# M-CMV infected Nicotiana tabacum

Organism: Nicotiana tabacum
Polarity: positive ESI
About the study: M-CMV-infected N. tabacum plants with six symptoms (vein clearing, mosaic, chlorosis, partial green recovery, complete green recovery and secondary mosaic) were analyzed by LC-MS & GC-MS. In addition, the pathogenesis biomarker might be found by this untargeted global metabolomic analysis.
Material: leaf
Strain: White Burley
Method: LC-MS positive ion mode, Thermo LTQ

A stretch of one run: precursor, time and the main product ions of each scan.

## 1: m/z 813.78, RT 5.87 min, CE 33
m/z:
519.47,520.47,535.57,536.53,743.66
Relative:
967,230,999,249,44

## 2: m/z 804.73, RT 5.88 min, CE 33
m/z:
521.48,523.66,621.69,622.77,745.67,746.70
Relative:
68,49,305,96,999,268

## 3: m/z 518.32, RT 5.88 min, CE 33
m/z:
449.06,482.78,483.43,499.74
Relative:
62,81,999,82

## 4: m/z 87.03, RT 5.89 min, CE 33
m/z:
86.02,86.92
Relative:
58,999

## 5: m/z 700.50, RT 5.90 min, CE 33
m/z:
357.43,358.43,374.99,429.34,430.35,641.72,663.90,664.76,680.75,681.51,682.93,683.53
Relative:
332,52,40,650,69,54,65,49,48,172,310,999

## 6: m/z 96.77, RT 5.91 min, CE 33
m/z:
95.92,96.88
Relative:
999,164

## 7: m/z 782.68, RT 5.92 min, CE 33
m/z:
227.28,483.54,491.55,509.62,577.72,745.79,747.17,747.78,763.24,765.77
Relative:
44,999,97,284,169,43,197,643,42,97

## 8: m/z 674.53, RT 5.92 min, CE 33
m/z:
213.10,227.28,319.47,375.41,377.70,383.47,401.38,469.56,483.46,639.49,656.44,657.27
Relative:
41,47,89,107,41,142,97,396,455,999,176,797

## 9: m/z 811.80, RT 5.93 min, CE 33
m/z:
315.36,519.54,520.54,533.47,534.55
Relative:
50,999,228,786,158

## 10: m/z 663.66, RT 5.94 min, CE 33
m/z:
495.51,551.45,552.53,607.43,608.44
Relative:
81,589,52,999,83

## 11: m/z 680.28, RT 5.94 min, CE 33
m/z:
367.25,423.25,424.35,477.47,491.48,492.55,505.53,506.68,519.47,663.61
Relative:
72,296,54,61,425,127,414,116,91,999

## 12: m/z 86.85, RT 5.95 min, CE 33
m/z:
85.92,86.89
Relative:
52,999

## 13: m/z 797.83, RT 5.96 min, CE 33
m/z:
519.46,520.51
Relative:
999,213

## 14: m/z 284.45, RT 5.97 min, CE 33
m/z:
84.94,87.85,93.01,94.93,96.93,100.07,102.04,107.02,109.08,110.87,113.98,116.03,120.82,130.06,135.11,144.16,157.99,163.18,172.15,186.21,200.13,214.23,215.28,228.36,242.42,247.32,256.96,265.40
Relative:
52,859,52,88,123,84,999,67,73,63,96,565,70,351,97,280,169,56,209,282,396,381,70,258,177,76,51,97

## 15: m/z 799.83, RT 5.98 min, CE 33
m/z:
519.37,520.44,521.43
Relative:
652,999,182

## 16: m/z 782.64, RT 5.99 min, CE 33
m/z:
227.24,483.52,491.58,509.53,577.74,747.81,765.43
Relative:
56,983,112,296,252,999,138

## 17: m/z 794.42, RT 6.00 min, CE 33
m/z:
335.42,595.72,596.76,613.70,614.69,757.73
Relative:
86,128,68,999,448,61

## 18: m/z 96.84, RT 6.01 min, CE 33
m/z:
95.75,96.89
Relative:
999,174

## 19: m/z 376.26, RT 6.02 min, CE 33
m/z:
359.23
Relative:
999

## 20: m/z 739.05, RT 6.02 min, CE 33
m/z:
449.70,481.60,482.59,483.50,484.61,492.63,493.60,510.51,511.49,556.54,557.68,558.68,574.93,575.78,576.82,719.63,720.76,721.78
Relative:
50,75,815,999,198,41,89,68,141,125,419,134,168,491,76,577,227,48

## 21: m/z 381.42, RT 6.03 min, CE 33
m/z:
313.37,362.33,363.23,364.08
Relative:
503,610,999,599

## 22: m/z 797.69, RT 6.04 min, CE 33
m/z:
519.54,520.51
Relative:
999,227

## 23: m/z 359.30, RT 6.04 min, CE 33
m/z:
341.42
Relative:
999

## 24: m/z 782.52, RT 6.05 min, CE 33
m/z:
483.60,491.56,509.51,577.73,747.64,765.65
Relative:
999,94,232,189,822,92

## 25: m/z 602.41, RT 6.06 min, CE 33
m/z:
307.33,335.34,493.68,567.58,585.65
Relative:
92,137,47,242,999

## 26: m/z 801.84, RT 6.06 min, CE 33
m/z:
521.50,522.53
Relative:
999,230

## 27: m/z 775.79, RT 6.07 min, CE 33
m/z:
497.42,498.63,519.56,520.61
Relative:
327,76,999,207

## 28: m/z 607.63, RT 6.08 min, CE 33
m/z:
273.26,301.43,302.40,307.40,308.43,329.27,330.24,335.41,336.46,357.35,358.45,547.50,548.57,589.66,590.64
Relative:
174,391,59,313,57,999,219,235,42,659,106,83,50,109,48

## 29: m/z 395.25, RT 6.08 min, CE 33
m/z:
152.89,264.29,265.01
Relative:
999,61,229

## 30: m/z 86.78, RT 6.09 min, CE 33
m/z:
85.96,86.88
Relative:
53,999

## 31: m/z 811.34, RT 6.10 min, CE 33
m/z:
417.32
Relative:
999

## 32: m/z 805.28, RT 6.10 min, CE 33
m/z:
519.62,520.53,521.47,522.50,523.55,524.46,525.62,526.67,547.60
Relative:
480,999,922,293,449,483,464,93,85

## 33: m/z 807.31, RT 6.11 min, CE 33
m/z:
321.80,339.70,381.32,493.26,497.56,505.86,509.54,524.50,526.54,533.70,548.69,549.58,551.44,595.63,618.48,619.85,622.62,626.83,627.85,644.63,647.14,663.90,667.50,707.00,714.16,774.04,787.58,788.63
Relative:
175,325,154,164,162,185,256,298,491,163,213,999,976,201,138,259,169,247,244,159,183,223,125,286,246,385,131,193

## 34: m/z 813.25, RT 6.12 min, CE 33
m/z:
417.44,418.41
Relative:
999,177

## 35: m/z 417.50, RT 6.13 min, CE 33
m/z:
175.06,305.31,306.31,371.36,400.41
Relative:
280,999,58,49,73

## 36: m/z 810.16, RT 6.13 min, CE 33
m/z:
397.63,399.65,478.67,497.51,498.60,499.30,500.73,517.60,524.66,526.92,527.60,551.24,552.55,589.37,621.66,625.63,628.77,629.73,633.96,646.95,649.96,666.55,667.56,709.36,772.82,773.91,780.89,791.43
Relative:
309,206,208,680,667,200,280,331,525,228,190,731,951,228,380,186,999,366,249,294,185,219,278,424,250,566,200,202

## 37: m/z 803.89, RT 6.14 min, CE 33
m/z:
519.52,520.47,521.53,522.55,523.47,524.50,525.47,526.47
Relative:
877,999,192,75,422,766,203,42

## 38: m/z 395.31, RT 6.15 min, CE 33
m/z:
152.24,153.01,264.08,264.90
Relative:
60,999,51,268

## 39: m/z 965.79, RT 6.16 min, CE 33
m/z:
519.44,681.54,682.59,687.56,688.66,803.85
Relative:
72,999,276,417,110,92

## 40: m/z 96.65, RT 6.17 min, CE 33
m/z:
95.87,96.84
Relative:
999,259

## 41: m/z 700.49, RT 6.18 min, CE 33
m/z:
357.38,429.30,430.38,680.89,681.75,682.59,683.38
Relative:
156,251,52,133,155,162,999

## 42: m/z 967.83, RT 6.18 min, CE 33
m/z:
519.47,681.63,682.65,683.62,684.62,687.60,688.62,803.87,805.88
Relative:
45,999,370,511,137,557,206,75,41

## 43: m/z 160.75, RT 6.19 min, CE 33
m/z:
107.00,127.93,128.99,141.97,142.98,144.05,161.14
Relative:
54,172,999,55,209,148,72

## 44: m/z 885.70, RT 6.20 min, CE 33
m/z:
547.53,548.49,579.47,605.46,606.89,607.56,608.50,857.88,858.97
Relative:
609,136,55,63,207,999,254,166,74

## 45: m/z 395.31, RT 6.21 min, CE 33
m/z:
152.89,264.82
Relative:
999,282

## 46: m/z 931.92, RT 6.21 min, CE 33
m/z:
491.58,653.62,654.62,681.60,682.56,769.65
Relative:
65,999,249,457,128,90

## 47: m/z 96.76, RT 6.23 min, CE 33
m/z:
95.89,96.83
Relative:
999,349

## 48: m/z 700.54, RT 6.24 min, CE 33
m/z:
357.39,429.38,430.47,680.90,681.52,682.79,683.51
Relative:
113,239,45,40,61,139,999

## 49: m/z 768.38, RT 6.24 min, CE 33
m/z:
335.32,463.53,491.47,495.58,519.51,571.78,589.64,731.71,733.76
Relative:
76,107,62,71,71,229,999,70,57

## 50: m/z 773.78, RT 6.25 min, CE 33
m/z:
493.44,494.43,495.44,496.44,519.44,520.43,521.49,522.42,737.25
Relative:
821,164,939,182,999,213,315,87,43

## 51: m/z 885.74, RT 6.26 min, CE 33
m/z:
547.39,548.50,579.41,607.47,608.52,857.86,858.86
Relative:
464,152,40,999,270,145,80
